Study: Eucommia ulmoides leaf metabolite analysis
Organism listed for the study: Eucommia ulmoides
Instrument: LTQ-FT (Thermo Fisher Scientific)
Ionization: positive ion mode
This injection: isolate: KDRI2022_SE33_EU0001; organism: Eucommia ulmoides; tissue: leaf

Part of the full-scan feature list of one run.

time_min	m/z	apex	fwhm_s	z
13.29	351.156	4.3e4	15	1
13.29	350.662	4.1e4	13	-
13.29	351.162	3.9e4	13	-
13.29	308.001	3.3e4	13	-
13.29	350.653	3.0e4	11	-
13.29	1073.464	3.0e4	11	1
13.29	1068.509	2.9e4	13	-
13.29	526.204	2.0e4	11	-
13.29	359.166	1.9e4	11	-
13.29	959.440	1.8e4	15	1
13.29	359.175	1.7e4	13	-
13.29	720.282	1.7e4	13	-
13.29	607.321	1.5e4	11	-
13.29	350.666	1.5e4	13	-
13.29	739.280	1.5e4	13	-
13.29	785.277	1.5e4	13	-
13.29	985.495	1.3e4	13	-
13.33	235.181	4.9e4	48	1
13.33	749.285	4.9e4	10	1
13.33	599.303	4.0e4	10	-
13.33	380.032	2.9e4	22	-
13.33	394.171	2.7e4	10	-
13.33	721.290	1.6e4	20	1
13.38	399.126	4.6e4	14	-
13.38	617.253	3.2e4	11	-
13.38	595.247	2.7e4	14	1
13.38	245.109	2.2e4	7	-
13.41	308.001	4.1e4	27	-
13.41	377.042	2.1e4	64	-
13.45	275.110	3.1e4	12	1
13.45	587.209	2.2e4	10	-
13.48	369.116	2.7e4	10	-
13.48	275.105	1.3e4	12	-
13.50	509.284	2.6e4	12	-
13.50	535.182	1.8e4	10	-
13.50	555.240	1.6e4	16	-
13.50	527.231	1.5e4	7	-
13.50	853.389	1.5e4	32	-
13.50	270.155	1.4e4	12	-
13.50	497.218	1.3e4	9	-
